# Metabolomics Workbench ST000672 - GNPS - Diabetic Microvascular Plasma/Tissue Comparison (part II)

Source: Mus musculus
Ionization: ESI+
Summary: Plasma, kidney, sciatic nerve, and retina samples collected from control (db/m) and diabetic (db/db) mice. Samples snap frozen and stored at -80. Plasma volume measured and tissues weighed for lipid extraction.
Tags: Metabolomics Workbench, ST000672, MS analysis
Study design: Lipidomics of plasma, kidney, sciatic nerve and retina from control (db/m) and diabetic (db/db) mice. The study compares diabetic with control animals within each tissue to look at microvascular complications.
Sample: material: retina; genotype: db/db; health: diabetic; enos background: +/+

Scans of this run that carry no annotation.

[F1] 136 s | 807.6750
184.075: 158
295.194: 710
413.272: 189
551.436: 999
567.414: 40
569.472: 40
587.379: 41
623.378: 56
649.402: 43
685.378: 59
687.329: 113
687.362: 94
687.384: 49
745.482: 46
747.378: 92
747.405: 200
747.460: 133
747.481: 108
747.497: 182
749.444: 123
789.603: 111
807.679: 496

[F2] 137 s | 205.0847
56.968: 188
84.994: 76
127.953: 94
145.051: 999
187.995: 682

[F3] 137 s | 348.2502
60.062: 42
88.115: 101
98.983: 377
113.056: 71
174.994: 204
176.988: 298
252.993: 213
254.994: 86
313.206: 71
313.274: 190
331.001: 999
331.037: 73
331.254: 73
331.280: 73
348.247: 710

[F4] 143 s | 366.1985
88.113: 434
201.043: 96
223.072: 42
223.107: 78
279.094: 999
306.234: 78
331.961: 41
366.199: 329

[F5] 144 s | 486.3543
88.114: 360
100.111: 17
260.002: 23
305.229: 28
305.249: 15
306.219: 30
306.241: 138
322.004: 16
322.215: 16
324.245: 37
327.239: 26
328.220: 45
366.255: 44
366.301: 50
369.278: 22
382.083: 23
399.253: 96
399.361: 17
404.230: 17
404.272: 23
426.335: 18
428.370: 24
469.168: 44
486.358: 999

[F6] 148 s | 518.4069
171.101: 46
227.129: 214
239.242: 53
245.132: 90
313.271: 170
483.367: 999
501.384: 79
518.400: 495

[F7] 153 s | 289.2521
88.112: 34
119.083: 10
121.104: 10
146.920: 14
149.094: 14
161.093: 7
168.988: 8
189.121: 32
189.135: 16
201.113: 8
216.154: 33
219.170: 66
231.175: 62
254.151: 14
254.213: 35
259.203: 91
289.254: 999

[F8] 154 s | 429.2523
85.030: 103
88.114: 52
295.195: 992
309.215: 120
313.204: 50
369.226: 172
370.299: 86
383.335: 137
429.252: 999

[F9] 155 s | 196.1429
69.962: 93
71.944: 89
112.051: 105
113.952: 999
131.964: 46
137.034: 55
154.099: 91
154.978: 744
179.096: 47

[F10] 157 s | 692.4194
119.085: 85
391.279: 41
541.318: 43
545.255: 102
563.263: 152
577.523: 79
675.388: 999
692.416: 740

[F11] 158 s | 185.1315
58.068: 95
77.041: 55
84.000: 114
84.085: 557
101.114: 94
102.089: 31
108.080: 162
125.023: 105
126.091: 245
127.052: 246
141.073: 333
142.078: 167
143.083: 410
144.061: 262
153.067: 39
155.088: 349
168.081: 40
170.106: 41
185.131: 999

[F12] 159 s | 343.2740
59.063: 999
88.114: 126
127.082: 49
163.076: 125
241.985: 49
256.171: 93
261.099: 79
283.264: 57
284.265: 627
343.273: 427

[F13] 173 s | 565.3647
59.066: 77
88.115: 63
310.281: 147
393.289: 99
443.231: 292
444.231: 474
466.321: 228
478.267: 122
504.278: 75
505.127: 287
505.278: 999
505.303: 62
565.359: 780

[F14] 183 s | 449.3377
59.064: 501
102.127: 28
360.085: 65
361.056: 238
367.284: 115
367.299: 39
376.295: 199
389.236: 148
389.258: 101
449.338: 999

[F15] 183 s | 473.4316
88.077: 41
88.114: 999
413.271: 79
473.431: 964

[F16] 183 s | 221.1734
83.000: 717
98.975: 294
101.013: 692
102.969: 100
137.058: 115
137.099: 230
143.054: 647
160.996: 999
161.070: 500
161.094: 187
203.114: 561

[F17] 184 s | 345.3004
57.074: 49
85.102: 43
95.087: 49
109.100: 57
253.253: 292
262.974: 59
271.262: 64
327.213: 58
327.289: 999
328.015: 57
328.080: 374
345.297: 515

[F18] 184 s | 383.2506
323.224: 999
383.255: 266

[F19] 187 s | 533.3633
59.064: 707
59.076: 105
123.119: 202
134.103: 158
143.115: 204
149.021: 166
222.049: 102
309.207: 619
309.229: 419
310.227: 540
323.225: 429
324.226: 307
328.300: 123
342.298: 189
389.327: 134
404.237: 548
412.231: 277
434.189: 142
442.372: 549
460.379: 999
473.256: 272
473.298: 494
473.311: 445
498.387: 228
515.417: 309
515.453: 516
515.463: 387

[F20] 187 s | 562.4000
88.114: 164
217.084: 15
238.978: 24
287.146: 44
371.230: 30
387.294: 20
431.264: 156
442.201: 54
449.284: 98
458.295: 22
502.148: 96
502.183: 23
502.205: 104
502.324: 161
503.186: 23
527.352: 35
562.401: 999

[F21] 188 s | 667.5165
309.211: 212
323.226: 248
383.249: 48
607.497: 234
667.519: 999

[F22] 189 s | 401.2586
88.110: 72
121.060: 56
121.103: 56
147.114: 46
272.160: 63
311.300: 232
312.298: 999
318.129: 45
323.226: 707
323.251: 46
341.089: 223
341.107: 117
383.253: 75
383.312: 50
383.339: 224
384.279: 112

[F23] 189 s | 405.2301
322.196: 43
323.226: 479
327.295: 27
345.216: 36
364.247: 48
405.230: 999

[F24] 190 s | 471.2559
272.268: 30
323.229: 27
327.289: 53
328.290: 276
328.330: 25
411.277: 18
413.267: 97
413.290: 25
436.287: 207
454.304: 102
454.326: 19
471.255: 999

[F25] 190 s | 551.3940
131.090: 12
211.087: 29
491.241: 15
491.268: 7
551.388: 999

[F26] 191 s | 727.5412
309.210: 150
323.224: 128
383.249: 57
443.266: 163
607.496: 180
667.518: 999
727.540: 85

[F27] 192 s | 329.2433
98.984: 122
137.059: 6
174.991: 61
176.984: 12
176.997: 8
183.067: 9
251.001: 24
252.995: 68
270.151: 16
294.204: 6
312.121: 9
312.235: 5
312.329: 5
329.243: 999

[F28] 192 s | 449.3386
59.063: 502
104.991: 37
123.117: 50
315.212: 36
366.175: 38
367.283: 423
376.324: 87
389.157: 26
389.251: 444
405.269: 27
449.341: 999

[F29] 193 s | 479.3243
59.063: 224
88.113: 410
89.117: 79
309.207: 41
405.211: 21
419.223: 22
443.276: 22
479.327: 999

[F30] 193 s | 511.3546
59.064: 178
88.109: 11
184.081: 31
185.075: 31
331.218: 42
370.347: 22
389.253: 23
407.255: 35
451.187: 37
451.269: 86
451.344: 25
511.354: 999

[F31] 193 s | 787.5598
309.210: 147
367.283: 125
383.249: 147
443.256: 999
475.277: 67
503.115: 99
503.212: 134
653.513: 45
667.511: 118
727.399: 95
727.473: 127
727.505: 54
727.536: 249
727.569: 89

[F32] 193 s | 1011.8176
309.205: 69
653.506: 45
667.517: 999
727.539: 147
1011.808: 820

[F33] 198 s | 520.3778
83.088: 16
88.112: 11
100.112: 231
130.159: 12
433.257: 11
433.286: 26
503.320: 42
520.375: 999

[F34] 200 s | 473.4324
88.113: 852
301.141: 35
413.266: 744
415.275: 36
473.431: 999

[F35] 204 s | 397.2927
59.065: 15
88.113: 18
88.117: 41
100.118: 29
143.137: 23
155.029: 248
173.042: 285
188.934: 40
216.947: 100
279.054: 16
279.152: 65
285.158: 147
285.183: 49
310.167: 128
336.899: 89
355.197: 73
397.294: 999

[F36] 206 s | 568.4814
88.111: 34
133.086: 37
184.077: 54
327.200: 37
357.333: 19
533.448: 32
551.443: 467
568.480: 999

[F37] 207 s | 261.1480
88.116: 61
98.976: 999
99.979: 262
140.000: 251
141.005: 209
141.039: 78
141.053: 43
158.997: 175
159.031: 219
159.053: 65
160.001: 149
160.037: 263
201.063: 147
219.124: 56
220.061: 44
220.112: 91
243.132: 66

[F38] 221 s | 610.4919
311.294: 828
355.071: 76
413.257: 42
425.326: 36
489.257: 34
490.251: 77
550.270: 48
569.382: 119
593.462: 217
610.490: 999

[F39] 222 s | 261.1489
88.115: 79
98.977: 999
99.979: 208
101.007: 45
137.063: 42
140.003: 262
141.006: 248
141.041: 141
158.997: 186
159.031: 254
159.996: 46
160.005: 131
160.038: 179
178.053: 72
200.021: 51
200.059: 98
201.044: 90
201.061: 115
201.075: 43
201.097: 90
220.054: 40
220.090: 71
226.191: 41

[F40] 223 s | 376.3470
71.087: 53
81.071: 45
88.112: 86
249.134: 46
255.963: 120
256.963: 244
267.264: 170
273.247: 55
276.129: 55
285.286: 48
341.222: 112
341.305: 999
359.166: 109
359.313: 500
376.345: 182
